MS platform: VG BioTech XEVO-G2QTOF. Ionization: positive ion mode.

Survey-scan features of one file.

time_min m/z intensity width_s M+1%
0.06 97.969 1.2e2 2 -
0.16 97.968 1.5e2 1 -
0.26 97.969 1.0e2 4 -
0.26 141.958 8.9e1 4 -
0.40 97.968 1.3e2 4 -
0.41 141.962 3.0e1 4 -
0.67 141.958 6.7e1 4 -
0.99 179.048 3.8e2 3 -
1.01 76.021 8.5e1 3 -
1.02 116.014 5.6e1 2 -
1.13 143.121 4.7e1 3 -
2.03 163.038 3.1e2 6 -
2.28 103.053 1.7e2 2 -
2.29 120.080 6.6e2 3 -
2.31 103.056 8.0e1 3 -
2.69 145.028 5.0e2 4 -
2.69 135.043 3.6e2 3 -
2.70 163.038 5.0e3 4 12
2.70 117.032 2.1e2 4 -
2.72 355.098 1.0e2 3 -
2.72 146.032 7.3e1 4 -
2.72 117.034 2.0e2 4 -
3.15 145.027 1.4e2 3 -
3.15 135.044 8.2e1 5 -
3.15 163.044 4.8e1 4 -
3.92 303.050 1.5e3 4 16
4.10 287.055 1.1e3 3 -
4.11 288.053 2.0e2 2 -
4.20 287.055 1.8e3 4 13
4.20 153.018 1.0e2 3 -
4.21 121.027 7.3e1 3 -
4.22 165.018 5.6e1 5 -
4.60 265.157 4.4e1 1 -
4.61 592.294 9.3e1 1 -
4.61 591.294 9.1e1 2 -
4.62 590.275 3.1e2 3 27
4.89 135.118 1.3e2 4 -
4.89 193.160 5.1e1 4 -
4.97 606.266 8.1e1 3 -
5.24 173.095 1.0e2 4 -
5.24 122.027 2.7e2 2 -
5.24 283.171 1.5e2 3 -
5.25 301.176 2.6e2 2 -
5.25 423.197 1.3e2 3 -
5.27 302.182 4.2e1 4 -
5.29 590.287 1.2e2 2 -
5.56 169.084 3.5e2 2 -
5.57 503.268 1.2e2 4 -
5.58 123.082 1.2e2 4 -
5.58 299.162 6.5e1 4 -
5.59 583.217 6.1e2 4 -
5.59 485.250 1.4e2 3 -
5.59 125.098 1.3e2 3 -
5.59 170.087 9.5e1 5 -
5.62 169.087 3.6e2 4 -
5.62 449.241 9.4e1 4 -
5.62 123.077 6.8e1 6 -
5.62 153.094 4.0e1 6 -
5.82 169.086 1.9e2 9 -
5.85 123.079 1.6e2 8 -
5.88 123.083 3.2e2 8 -
5.88 125.094 1.4e2 6 -
5.88 109.064 5.4e1 8 -
5.92 125.100 8.7e1 9 -
5.99 169.083 2.0e2 3 -
6.24 551.252 8.1e1 2 -
6.25 435.254 8.5e1 2 -
6.26 169.087 2.3e2 1 -
6.26 552.249 4.7e1 3 -
6.26 435.242 4.5e1 2 -
6.27 435.267 4.1e1 3 -
6.50 128.950 2.9e1 14 -
6.89 169.085 4.3e2 13 -
6.90 469.258 7.2e2 4 -
6.90 265.154 1.8e2 4 -
6.92 171.077 1.2e2 4 -
9.12 184.074 5.2e2 4 -
9.15 520.338 1.7e2 5 -
9.33 184.076 1.7e2 3 -
9.33 520.325 1.7e2 3 -
9.34 104.107 1.4e2 4 -
9.34 520.358 9.6e1 5 -
9.85 496.342 2.0e2 4 -
9.89 496.352 1.3e2 1 -
11.40 645.247 8.9e2 5 -
13.00 141.958 7.1e1 3 -
13.27 141.959 6.3e1 5 -
13.39 97.966 1.2e2 4 -
13.42 141.958 1.0e2 4 -
13.47 100.930 5.6e1 3 -
13.65 141.958 1.8e2 5 -
13.68 97.968 2.4e2 2 -
13.69 100.932 2.0e1 4 -
13.89 97.968 2.0e2 6 -
13.94 141.959 1.2e2 5 -
13.98 97.968 2.1e2 1 -
14.00 97.968 2.6e2 3 -
14.06 141.958 1.7e2 4 -
14.12 141.962 9.7e1 3 -
14.21 97.971 1.1e2 3 -
14.25 141.955 6.6e1 3 -
14.26 97.968 9.0e1 4 -
14.28 141.960 7.5e1 8 -
14.33 97.971 1.3e2 4 -
14.40 141.961 7.0e1 4 -
14.48 97.964 6.7e1 3 -
14.50 141.957 1.4e2 2 -
14.56 141.956 1.2e2 4 -
14.62 141.963 3.6e1 4 -
14.67 97.968 1.3e2 3 -
14.73 141.954 6.3e1 6 -
14.75 97.971 6.0e1 5 -
14.78 141.959 8.0e1 9 -
14.86 97.971 1.1e2 3 -
14.94 97.969 8.4e1 2 -
